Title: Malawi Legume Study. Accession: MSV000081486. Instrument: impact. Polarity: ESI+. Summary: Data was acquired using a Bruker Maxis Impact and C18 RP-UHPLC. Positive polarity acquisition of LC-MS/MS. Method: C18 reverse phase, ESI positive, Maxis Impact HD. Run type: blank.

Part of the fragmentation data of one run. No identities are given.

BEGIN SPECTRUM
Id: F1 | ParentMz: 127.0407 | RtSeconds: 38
m/z (Th)|rel_int
84.962|669
86.972|109
98.977|80
102.971|334
109.031|55
127.038|1000
END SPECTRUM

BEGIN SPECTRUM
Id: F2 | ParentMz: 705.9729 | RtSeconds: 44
m/z (Th)|rel_int
120.040|130
249.911|81
352.876|61
378.853|95
389.893|66
424.254|98
447.236|61
454.916|61
468.320|64
545.429|95
570.532|84
572.601|61
602.052|98
616.819|78
622.000|110
626.561|75
630.418|61
636.794|81
644.011|1000
644.971|153
645.025|318
663.956|72
END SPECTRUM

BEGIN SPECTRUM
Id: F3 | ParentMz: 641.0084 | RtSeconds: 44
m/z (Th)|rel_int
97.024|177
276.985|208
313.210|169
356.941|200
428.878|246
453.304|177
476.002|169
481.475|154
490.769|300
499.954|208
504.931|169
510.252|192
533.120|177
549.238|285
549.748|154
567.210|215
580.826|192
597.183|254
601.850|177
602.002|223
602.030|200
641.011|1000
END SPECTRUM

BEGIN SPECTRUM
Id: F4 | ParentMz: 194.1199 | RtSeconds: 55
m/z (Th)|rel_int
84.959|263
116.001|237
133.066|316
135.045|1000
148.025|434
152.023|263
152.951|342
164.973|513
169.972|289
170.124|224
191.000|408
END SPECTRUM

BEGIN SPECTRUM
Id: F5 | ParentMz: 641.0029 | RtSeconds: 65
m/z (Th)|rel_int
83.018|481
212.917|444
249.082|352
272.954|407
309.942|370
313.183|333
322.877|389
349.963|481
383.250|407
418.835|352
458.967|296
464.008|481
464.819|500
475.239|315
499.789|315
551.840|333
569.996|352
585.512|370
599.608|407
600.863|315
602.033|1000
627.975|444
END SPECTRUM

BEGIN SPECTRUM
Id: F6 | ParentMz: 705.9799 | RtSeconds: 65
m/z (Th)|rel_int
87.069|62
343.192|67
366.825|60
392.995|65
423.886|69
424.953|71
436.973|55
439.409|74
470.195|53
477.972|62
531.532|90
554.127|53
578.375|94
582.215|67
587.982|83
602.014|106
619.029|85
627.856|69
644.007|1000
645.013|92
679.798|67
705.984|274
END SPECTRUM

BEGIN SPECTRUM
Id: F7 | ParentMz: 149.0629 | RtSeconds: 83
m/z (Th)|rel_int
78.998|78
84.944|96
84.958|113
86.018|72
130.086|65
132.005|195
149.060|1000
END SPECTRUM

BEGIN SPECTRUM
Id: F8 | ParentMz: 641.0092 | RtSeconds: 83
m/z (Th)|rel_int
204.976|526
256.968|500
272.941|579
304.863|526
361.403|657
363.950|579
363.995|842
369.355|605
399.077|579
412.090|789
427.802|763
432.422|842
478.228|526
492.012|1000
572.287|526
581.026|631
589.871|605
597.503|579
603.017|526
612.901|763
614.462|737
621.425|579
END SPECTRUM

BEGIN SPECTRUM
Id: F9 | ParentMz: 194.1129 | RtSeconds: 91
m/z (Th)|rel_int
79.060|553
135.044|1000
164.986|263
169.982|211
170.974|421
182.997|289
183.038|671
END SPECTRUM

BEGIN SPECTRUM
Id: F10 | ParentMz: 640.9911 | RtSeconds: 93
m/z (Th)|rel_int
188.034|714
204.973|548
221.145|452
267.941|452
284.872|619
298.974|857
301.007|452
343.216|500
344.986|476
361.079|571
375.383|619
454.063|500
514.900|548
521.417|952
562.014|500
581.999|595
585.932|476
595.547|476
602.024|1000
603.570|548
623.042|595
640.998|810
END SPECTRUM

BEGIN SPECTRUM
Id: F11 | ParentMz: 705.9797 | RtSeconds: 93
m/z (Th)|rel_int
341.938|149
373.933|74
415.854|68
447.516|65
477.758|71
521.461|90
536.701|105
540.293|105
541.499|87
549.963|90
552.423|71
555.031|77
562.024|74
582.257|93
594.482|65
602.016|118
612.756|68
643.844|142
644.015|1000
645.027|310
685.958|68
705.979|189
END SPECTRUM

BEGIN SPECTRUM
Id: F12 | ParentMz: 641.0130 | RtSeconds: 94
m/z (Th)|rel_int
191.956|604
269.081|542
288.930|458
318.841|500
326.858|500
333.221|438
343.360|562
365.201|583
411.417|479
431.182|458
431.469|521
433.856|562
442.795|521
476.769|458
495.190|500
495.894|479
508.996|583
524.126|833
565.114|542
602.007|1000
618.000|500
641.004|583
END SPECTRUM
